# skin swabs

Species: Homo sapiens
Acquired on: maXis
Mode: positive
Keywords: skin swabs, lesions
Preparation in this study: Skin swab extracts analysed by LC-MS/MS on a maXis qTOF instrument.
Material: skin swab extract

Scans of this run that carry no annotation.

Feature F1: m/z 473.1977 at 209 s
Mz: [86.0989,107.0885,109.0950,133.0848,153.0568,177.1092,190.9227,198.0588,199.0966,201.1254,224.9032,245.1382,249.1550,257.0940,258.2541,267.1110,289.1844,321.2124,341.2060,347.1745,363.1869,369.0426,381.6690,409.2526,434.1050,454.2749,471.3133,473.2044]
RelativeIntensity: [13,11,10,12,10,10,10,13,14,11,9,11,14,19,9,10,11,9,10,11,9,10,9,9,9,11,17,100]

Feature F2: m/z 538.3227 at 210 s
Mz: [89.0599,103.0394,117.0914,124.0787,133.0851,134.0876,161.1134,175.0941,177.1107,178.1145,179.1294,193.0492,199.1248,219.1165,221.1395,235.1207,237.0689,243.1466,265.1631,325.1231,327.2012,333.0645,441.2718,519.2565,531.8126,532.3181,536.2625,538.3226]
RelativeIntensity: [49,4,6,9,100,7,8,7,51,12,4,10,19,8,22,5,6,8,12,6,7,6,4,4,8,6,4,11]

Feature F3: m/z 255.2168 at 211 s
Mz: [119.0839,123.1148,135.1172,157.1012,171.1115,183.1166,185.1182,191.1453,193.0794,195.0717,200.1807,200.8991,212.1437,241.2532,255.2162]
RelativeIntensity: [76,76,57,37,67,52,78,50,53,56,18,39,58,13,100]

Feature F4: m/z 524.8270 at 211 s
Mz: [89.0580,95.0489,103.0389,103.0756,113.0636,116.0700,133.0876,146.0927,155.0981,177.0695,177.1103,182.0610,221.1273,246.8879,249.0076,256.2002,273.1582,287.1349,295.1698,307.2078,345.2386,375.1572,382.9847,477.6927,489.2877,508.5821,523.2467,523.3097]
RelativeIntensity: [39,41,100,35,43,41,64,48,46,35,54,45,35,39,39,34,41,34,44,39,34,33,36,33,36,37,44,56]

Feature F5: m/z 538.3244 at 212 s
Mz: [89.0598,90.0632,125.0988,133.0900,134.0884,177.1129,178.1181,198.1448,199.1255,220.1354,221.1376,222.0400,228.1220,241.0722,265.1606,283.1815,287.0939,295.1986,309.1865,327.2044,333.1642,363.1888,503.2924,517.3241,522.2176,523.9503,535.3231,536.2737]
RelativeIntensity: [100,36,31,52,34,55,32,38,63,36,28,31,42,35,51,34,28,32,74,28,84,32,34,32,29,35,31,35]

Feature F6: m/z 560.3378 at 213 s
Mz: [89.0608,91.0739,124.0800,131.0710,133.0851,133.1074,134.0876,175.0963,177.1119,179.1313,186.0745,193.0468,213.1591,215.1392,221.1393,222.1369,235.1490,243.1503,265.1586,265.1901,275.0126,284.1778,287.1776,309.1964,346.1383,372.2365,397.2766,455.2271]
RelativeIntensity: [44,4,8,6,100,4,5,17,45,4,4,11,4,4,24,6,6,14,7,4,5,8,7,4,4,7,5,4]

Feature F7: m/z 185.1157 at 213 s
Mz: [98.9633,101.9496,114.0429,127.0916,145.1085,151.1092,154.9855,163.1139,171.9980,172.0462,179.9909]
RelativeIntensity: [16,17,15,12,35,15,3,100,7,27,16]

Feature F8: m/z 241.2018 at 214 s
Mz: [81.0690,123.1157,124.0814,124.1220,141.0874,173.0873,185.1128,196.1413,205.0786,207.1378,224.1609,225.1630]
RelativeIntensity: [96,76,85,49,54,63,63,49,52,57,76,100]

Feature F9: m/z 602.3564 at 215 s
Mz: [89.0616,131.0713,133.0852,134.0877,155.1044,176.1231,177.1114,188.1028,210.1205,221.1382,265.1649,339.7129,441.2598,571.3227,582.3472,582.8544,590.8672,591.3648,591.8663,593.3455,593.8517,599.2462,599.3768,599.8782,600.2313,600.3848,600.8526,602.3588]
RelativeIntensity: [69,18,99,15,10,10,100,17,22,21,14,12,11,12,15,13,49,91,15,22,13,12,67,60,11,32,10,62]

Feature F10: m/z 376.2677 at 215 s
Mz: [147.1148,155.0723,155.1114,158.1018,161.1090,181.1040,204.0216,245.1142,253.1268,257.1732,258.1829,266.1448,267.1708,278.1268,281.1733,295.1782,306.2253,312.9543,313.1672,324.1727,337.0800,340.1852,357.1844,357.2226,358.1517,360.8415,374.0739,376.2702]
RelativeIntensity: [9,10,9,10,12,13,8,8,9,41,15,9,8,7,7,14,10,10,7,9,8,8,7,7,13,7,7,100]

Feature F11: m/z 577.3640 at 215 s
Mz: [89.0570,103.0393,115.0784,133.0869,147.1016,149.0684,152.0464,163.0943,177.1115,193.0504,221.1378,235.1234,250.1364,250.1855,281.1017,282.1046,297.1519,319.1939,415.3150,438.2816,440.1975,552.8503,559.2499,559.3286,563.3086,563.6490,571.3309,575.3006]
RelativeIntensity: [38,48,27,100,46,30,27,32,56,33,53,43,33,31,37,30,32,45,32,29,27,29,29,34,42,35,30,45]

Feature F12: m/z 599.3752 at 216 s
Mz: [89.0610,103.0403,104.0346,114.0585,133.0874,134.0853,144.0717,163.0930,177.1140,178.1111,181.1181,235.1173,259.1536,265.1612,274.1749,283.1454,333.1666,369.2373,373.6912,377.1970,421.2230,566.3803,590.8608,591.3600,591.8572,596.3482,597.2935,599.3833]
RelativeIntensity: [30,57,8,11,93,19,9,8,100,9,9,10,11,20,9,9,13,10,11,9,9,10,18,12,9,9,11,52]

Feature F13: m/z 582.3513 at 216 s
Mz: [89.0608,133.0858,157.1275,161.1113,168.1050,177.1213,179.1156,194.0509,199.1315,221.1306,231.9833,254.9444,259.1493,265.1388,333.1263,334.0619,388.1464,439.1096,468.2410,481.2459,517.5745,525.0347,540.9156,544.9996,547.3344,579.3018,579.3560,580.3061]
RelativeIntensity: [36,100,37,39,42,42,31,36,37,40,33,35,40,38,39,35,39,37,52,47,39,36,33,35,36,43,32,34]

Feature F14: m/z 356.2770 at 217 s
Mz: [98.0944,133.0984,150.1210,173.1332,178.1226,189.1083,195.0983,209.1129,222.1212,222.1501,248.1386,255.1328,265.1837,274.1825,275.1649,291.1353,301.1483,303.1521,303.1815,319.2010,321.2108,338.1985,338.2497,339.1773,340.1797,354.2242,354.2641,356.2750]
RelativeIntensity: [14,11,12,12,14,16,10,11,14,11,12,14,11,11,14,11,12,11,13,13,13,18,12,11,12,10,16,100]

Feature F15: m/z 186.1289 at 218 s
Mz: [101.0604,127.0918,136.9281,139.0749,140.0762,145.0972,163.1147,168.1023,186.1302]
RelativeIntensity: [30,58,22,24,31,36,100,30,53]

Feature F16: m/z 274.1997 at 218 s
Mz: [81.0832,109.0623,127.1323,129.0911,129.9711,131.0711,135.0756,144.1366,145.1425,160.0819,161.1350,170.1149,175.1521,181.0491,188.1277,189.1288,193.9252,197.1387,207.1366,220.1057,221.1117,229.1437,237.1776,238.7861,256.1955,257.1623,257.2010,274.2010]
RelativeIntensity: [4,4,3,4,6,4,3,7,5,5,3,16,2,4,27,9,2,4,3,5,2,5,4,2,4,5,3,100]

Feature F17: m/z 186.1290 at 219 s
Mz: [84.9586,89.0459,98.9788,100.0724,102.9322,127.0806,127.0976,145.1029,146.1057,160.8995,161.0106,163.1191,186.1288]
RelativeIntensity: [14,13,11,14,36,12,18,100,8,7,13,85,74]

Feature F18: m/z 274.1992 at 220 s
Mz: [144.1380,152.1057,170.1196,182.1165,188.1247,203.1128,230.0516,239.1624,239.2189,256.1855,257.1494,257.1687,258.1744,274.1965]
RelativeIntensity: [24,5,6,6,34,4,4,4,3,10,6,5,3,100]

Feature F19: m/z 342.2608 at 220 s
Mz: [99.0425,123.1183,154.1193,192.1350,193.0499,203.1804,205.0645,213.1273,219.1135,228.1150,230.0363,230.1082,233.1313,249.1839,253.2155,275.0972,280.0087,291.1832,303.1761,305.1280,305.1583,307.1860,308.1081,324.2157,326.0239,327.1871,340.2256,342.2632]
RelativeIntensity: [7,19,8,8,7,7,8,8,6,8,6,7,3,9,10,10,7,5,4,2,14,2,9,6,6,7,14,100]

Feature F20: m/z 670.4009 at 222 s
Mz: [89.0595,124.0862,133.0857,177.1107,178.1139,188.1053,193.0474,199.1231,221.1342,223.1128,243.1455,265.1681,276.1469,281.0984,309.1912,362.2188,371.2279,375.2066,397.2354,415.4383,431.9276,447.1891,485.2937,616.2783,622.0257,651.3195,667.8923,670.4048]
RelativeIntensity: [68,14,100,54,13,16,25,13,30,13,13,13,14,18,13,17,12,12,32,12,12,11,14,13,33,22,24,16]

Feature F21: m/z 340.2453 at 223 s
Mz: [107.0850,109.0661,147.0768,147.1136,149.0932,163.1036,165.0873,175.1144,177.0905,185.1243,189.1451,193.1187,195.1015,196.1022,199.1500,203.1057,215.1378,220.1719,221.1135,224.1709,245.1541,259.1986,260.1713,263.1089,277.1788,278.1782,317.1572,321.1715]
RelativeIntensity: [36,32,21,22,26,23,32,36,19,21,28,100,52,27,39,23,23,19,29,24,32,19,45,21,56,19,21,24]

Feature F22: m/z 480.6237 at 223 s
Mz: [89.0592,89.0847,90.0629,102.0707,124.0830,131.0698,133.0855,134.0868,146.0922,155.0938,164.0980,168.1050,175.0968,177.1109,178.1187,188.1013,190.1204,199.1290,219.1221,221.1377,223.1538,232.1264,243.1463,265.1598,266.1734,309.1884,463.1919,475.2809]
RelativeIntensity: [61,5,12,5,11,14,100,15,6,6,5,8,7,79,8,10,6,12,6,46,6,9,8,9,11,10,5,10]

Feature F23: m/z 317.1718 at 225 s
Mz: [125.0997,127.0705,128.0642,144.0666,157.1052,168.0726,191.1038,193.1179,215.1419,225.9947,226.1745,227.1241,238.1409,254.2104,256.2323,261.1562,271.2019,274.1340,274.1945,275.1470,289.0796,300.1654,300.2076,301.2166,305.1101,315.1885,315.3143,317.1711]
RelativeIntensity: [10,17,11,16,13,10,11,15,8,8,15,11,10,13,12,9,12,17,8,15,11,20,12,9,19,14,8,100]

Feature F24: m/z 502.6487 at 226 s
Mz: [83.0504,87.0412,89.0588,103.0355,117.0912,120.0882,124.0827,133.0860,138.0312,175.1012,177.1102,177.1935,188.0928,190.1180,199.1242,219.1243,221.1353,243.1479,265.1649,276.1532,295.6866,300.1830,309.1889,342.1854,393.2082,437.2382,441.2690,471.9880]
RelativeIntensity: [9,30,77,11,24,8,14,100,9,12,73,8,7,12,18,8,40,17,25,12,9,9,12,8,7,14,7,11]

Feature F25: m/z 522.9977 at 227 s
Mz: [89.0594,102.0663,133.0859,134.0892,144.0783,146.0949,155.0963,166.0931,175.0928,177.1115,178.1137,188.1038,199.1240,221.1382,232.1255,263.1352,265.1608,298.1639,305.1595,309.1875,317.1700,353.2163,513.2991,517.3261,518.9785,519.3048,520.2832,521.3268]
RelativeIntensity: [45,6,100,7,6,5,11,6,5,58,6,8,17,23,7,6,15,7,6,10,18,8,5,8,12,7,6,6]

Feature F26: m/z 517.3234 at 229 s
Mz: [89.0590,102.0675,103.0341,126.9480,131.0719,133.0852,133.1246,134.0923,168.1137,175.0985,177.1106,191.1351,199.1114,219.1194,221.1372,228.1201,243.1522,266.1655,309.1901,336.1790,353.2277,367.1894,472.1718,477.2851,479.2427,515.2275,515.2678,517.3307]
RelativeIntensity: [84,13,18,12,13,100,18,15,15,10,72,10,11,12,23,18,10,10,25,11,15,10,10,12,9,13,13,13]

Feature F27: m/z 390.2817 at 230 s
Mz: [114.0939,139.0853,156.0894,162.1340,163.9333,169.0997,169.1193,177.1121,179.1017,191.1022,207.1081,219.0760,225.0900,227.1301,254.1832,270.1569,271.1901,278.0455,284.1808,287.1939,299.0619,318.2151,336.2374,337.2019,337.2566,369.0620,388.2109,390.2848]
RelativeIntensity: [7,8,8,10,7,6,8,9,6,8,6,8,7,10,8,9,44,14,9,9,7,8,8,6,9,8,7,100]

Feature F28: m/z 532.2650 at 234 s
Mz: [75.0443,102.0639,106.0821,111.0467,117.0894,128.0429,133.0843,143.0705,146.0926,147.0626,187.0931,218.0915,225.0670,233.1400,237.1658,243.1564,271.2010,278.1652,307.1970,342.1445,417.1960,432.3224,435.2498,462.0684,481.2717,513.3273,514.3270,529.3084]
RelativeIntensity: [30,24,29,31,27,24,100,27,34,32,31,26,24,28,36,24,55,24,31,29,27,52,27,23,44,34,44,41]

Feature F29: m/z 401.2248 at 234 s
Mz: [133.0862,147.0963,195.0947,197.0335,228.1790,244.1390,248.1276,257.8626,261.1598,262.1436,263.1603,267.1610,283.1599,287.1888,304.1628,313.2267,321.2163,327.1533,336.1770,338.1556,349.1586,358.1682,364.1820,381.1910,383.1858,383.2168,385.2404,401.2280]
RelativeIntensity: [11,7,7,6,8,7,8,7,8,7,7,7,7,6,8,6,9,8,9,6,9,12,9,7,12,11,8,100]

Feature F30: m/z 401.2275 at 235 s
Mz: [127.0793,154.0932,159.1153,195.0912,199.1305,235.1792,247.1822,251.1319,253.0176,261.1424,262.1474,269.0648,287.1649,300.0505,301.0832,302.2870,319.2050,347.1768,355.2966,357.2491,358.2628,359.1794,365.2012,371.1807,381.2106,383.2109,383.3364,401.2301]
RelativeIntensity: [6,7,6,7,7,7,10,5,8,34,10,6,10,7,6,8,8,8,7,8,7,6,6,5,8,14,9,100]

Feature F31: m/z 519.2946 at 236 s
Mz: [93.0424,95.0490,133.0808,158.0862,177.1116,180.1076,193.0488,228.1190,230.1209,237.0744,244.1616,261.1087,297.1865,311.1411,315.1516,336.0754,339.6723,347.1892,359.6729,375.1680,414.1747,415.2402,415.4631,465.2645,507.9852,510.8100,511.7878,517.2783]
RelativeIntensity: [19,16,42,17,27,15,97,37,15,100,16,18,17,16,15,15,17,15,15,15,16,16,15,15,18,18,28,17]

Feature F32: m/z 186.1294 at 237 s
Mz: [125.0785,127.0920,140.0901,142.0858,143.0860,143.9616,145.1028,145.1246,146.1266,163.1156,164.1156,166.1240,168.0954,168.1213,182.1053,186.1268]
RelativeIntensity: [5,38,8,5,8,7,12,4,6,100,7,6,5,7,6,56]

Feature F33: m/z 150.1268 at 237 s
Mz: [91.0517,107.0873,119.0823,119.1155,133.0633,150.1297]
RelativeIntensity: [7,9,10,12,12,100]

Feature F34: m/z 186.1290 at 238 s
Mz: [75.0273,95.0157,99.0600,117.9784,123.1277,127.0922,141.9786,142.9667,144.0936,145.0503,145.0820,145.1037,145.9521,146.0070,146.1119,149.1292,163.1135,163.9477,164.1126,164.8049,165.1070,167.1428,175.2266,176.1516,181.1361,184.2065,186.1296]
RelativeIntensity: [45,7,8,6,9,25,8,7,7,10,7,47,10,1,20,7,100,2,22,3,2,6,2,1,8,9,96]

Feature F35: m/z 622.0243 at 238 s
Mz: [89.0583,133.0867,146.0958,166.0916,168.1070,177.1102,179.1323,199.1267,221.1380,227.9284,236.1159,247.9300,248.9724,249.0885,279.8317,309.1914,310.9735,317.1719,331.9543,336.9500,351.9538,393.9690,394.9509,413.9793,477.9917,540.0029,558.0158,622.0270]
RelativeIntensity: [8,10,3,3,4,7,3,5,3,6,3,3,3,3,3,7,3,3,4,4,4,3,3,4,7,6,5,100]

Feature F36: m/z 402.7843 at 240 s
Mz: [105.0677,111.0770,131.0743,133.0875,158.1193,193.0923,201.1331,203.0715,214.2165,225.0803,225.1777,233.0873,258.2375,299.1346,314.7330,323.2302,342.2317,347.0928,349.1648,357.2183,368.2016,369.2518,383.2516,384.2628,387.0250,401.1350,401.1891,401.2265]
RelativeIntensity: [20,26,33,37,18,21,21,20,27,20,18,23,19,30,19,18,19,20,21,18,22,27,18,22,22,31,33,100]

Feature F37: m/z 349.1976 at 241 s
Mz: [95.0814,163.0758,165.0919,167.1040,171.1155,172.1166,175.1109,183.1097,203.1259,231.1721,245.1225,246.9620,257.1874,258.1914,286.1751,287.2033,293.2115,297.1792,303.1514,303.1861,304.1551,315.1948,319.1844,331.1925,332.1855,332.2085,333.2144,347.1811]
RelativeIntensity: [35,43,33,54,67,30,35,40,32,38,49,34,100,31,35,37,31,36,53,65,45,56,38,69,33,37,60,35]

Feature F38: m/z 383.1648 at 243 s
Mz: [93.0452,133.0831,143.1060,145.0968,154.1093,170.0829,173.0789,189.1217,189.1607,195.1202,208.0293,209.0565,210.1088,223.1366,230.1009,257.1940,262.2187,268.1478,281.2162,287.2093,299.1317,301.2043,343.1774,345.1718,365.2469,365.3167,381.2033,383.1656]
RelativeIntensity: [9,7,8,8,6,5,4,7,8,10,5,6,8,8,7,8,6,5,4,7,4,9,5,4,5,5,11,100]

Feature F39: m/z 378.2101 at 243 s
Mz: [99.0442,101.0499,107.1351,138.9321,145.0928,171.0890,185.1342,188.1226,201.1207,206.1420,215.1285,215.1657,216.1284,224.0509,225.0515,226.1236,229.1406,323.1599,326.2211,332.2804,344.1325,344.1771,345.1801,359.2119,360.1792,361.1902,370.0686,376.2877]
RelativeIntensity: [18,18,16,11,16,16,12,12,12,15,100,20,22,14,17,16,15,10,13,10,16,21,13,16,14,18,17,14]

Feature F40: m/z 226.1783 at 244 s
Mz: [93.0647,111.0747,121.0980,130.0834,131.0814,181.1540,183.9822,189.1582,191.1351,198.1877,207.0580,208.1677,226.1745]
RelativeIntensity: [10,13,3,7,13,11,11,10,16,37,10,18,100]

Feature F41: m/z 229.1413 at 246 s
Mz: [105.0701,109.1018,127.0765,147.1170,147.1890,158.9595,165.1227,169.0632,183.0729,211.1373]
RelativeIntensity: [11,19,24,100,9,34,41,32,19,18]

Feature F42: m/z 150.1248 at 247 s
Mz: [91.0563,111.0165,119.0871,132.0048,150.1261]
RelativeIntensity: [42,22,45,17,100]

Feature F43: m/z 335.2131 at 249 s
Mz: [131.0887,133.0979,151.0937,155.0728,163.0923,171.1152,176.1131,215.1408,243.0173,244.2063,271.2013,272.2385,289.1802,289.2276,292.1972,296.1688,300.1848,301.2054,305.2004,315.1346,315.1695,317.1154,317.1748,317.2095,319.2174,327.2018,333.1904,335.2174]
RelativeIntensity: [38,40,18,21,29,27,33,20,37,33,100,24,37,46,30,21,37,20,8,30,16,16,59,59,78,31,15,71]

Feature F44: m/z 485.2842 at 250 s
Mz: [103.0746,117.0552,121.1005,133.0855,149.0220,181.0420,184.1682,189.1104,193.0460,198.1433,219.1382,221.1300,235.1157,237.0709,245.1123,258.0867,269.1124,291.1830,311.0933,337.1750,347.1720,426.1277,449.2355,469.3170,479.9318,482.0581,483.2678,485.2870]
RelativeIntensity: [18,17,19,30,17,18,21,17,17,16,16,21,18,27,18,19,16,16,19,20,19,16,16,17,24,17,31,100]

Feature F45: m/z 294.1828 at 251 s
Mz: [95.0507,99.0747,109.0616,118.0742,137.0924,161.1341,171.1169,176.9613,179.1368,187.1085,191.0965,196.0527,199.0188,201.1194,205.0881,217.0491,218.1117,233.1319,235.1833,246.1842,251.0325,257.1482,257.1763,260.1385,275.2150,277.1312,277.2173,294.1868]
RelativeIntensity: [11,12,10,20,20,13,10,12,14,9,11,11,13,10,11,13,10,54,11,9,13,9,16,10,10,14,14,100]

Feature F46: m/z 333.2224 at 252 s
Mz: [101.0586,102.0669,111.0448,129.0562,147.0660,149.0568,159.1162,187.1502,189.1295,211.1286,211.1625,214.1305,215.1278,216.1279,227.1382,229.1416,259.1320,269.1844,275.0173,287.2028,288.1941,289.2076,315.0518,315.1845,315.2169,316.2040,324.1801,333.2226]
RelativeIntensity: [13,10,29,43,10,9,11,10,13,26,9,13,22,10,17,27,32,43,10,19,10,10,11,26,100,23,12,14]

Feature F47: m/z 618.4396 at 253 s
Mz: [103.0768,133.0862,177.1012,178.1170,190.1107,198.1897,206.1388,221.1554,223.0765,225.1568,232.9202,245.1511,309.1917,320.6850,339.1411,351.9670,352.9644,375.2045,415.0186,462.3480,469.2184,478.0077,519.2131,525.2868,594.6360,600.1910,615.3502,618.4409]
RelativeIntensity: [24,54,23,19,22,31,22,22,21,19,20,24,28,24,22,26,29,20,26,24,20,25,22,30,25,23,29,100]

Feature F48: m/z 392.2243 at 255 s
Mz: [101.0607,101.0957,117.0738,129.0554,175.1102,193.0845,193.1199,211.1326,218.1577,228.1104,229.1415,230.1391,247.1502,262.2171,303.1523,328.2530,337.1107,339.1725,351.1396,357.1890,358.1950,373.2061,375.1931,376.2105,376.3028,389.7473,390.2746,392.2299]
RelativeIntensity: [8,13,9,42,9,11,9,32,10,9,39,8,19,10,11,14,9,18,9,100,41,9,21,11,13,8,9,20]

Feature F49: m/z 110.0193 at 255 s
Mz: [87.0045,98.4613,98.5102,98.8337,98.8950,108.5172]
RelativeIntensity: [25,3,100,9,16,27]

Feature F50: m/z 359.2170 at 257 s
Mz: [82.0238,162.0580,173.1376,184.0783,186.1777,186.1996,187.1867,199.1035,216.1564,230.1229,231.1527,237.1418,245.1476,249.1088,288.2134,299.1666,301.1462,319.2303,323.1918,326.2340,340.2019,341.1866,342.2386,343.2292,352.2105,356.2736,357.1930,357.2545]
RelativeIntensity: [30,39,35,47,86,50,59,41,40,31,34,36,48,41,40,78,46,100,38,37,43,31,53,45,51,33,70,52]

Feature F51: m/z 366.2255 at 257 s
Mz: [109.0995,111.0793,123.1153,129.0538,133.0861,138.0642,141.0903,156.0780,159.0812,162.0940,177.1099,225.1530,227.1880,229.1435,247.1503,263.1624,276.1530,285.1827,287.2026,304.1915,314.1800,318.8840,333.1971,347.1829,347.2488,348.2472,364.2889,366.2263]
RelativeIntensity: [38,42,38,76,38,30,46,36,29,66,34,32,29,100,48,33,36,36,29,75,32,34,56,46,78,48,30,57]
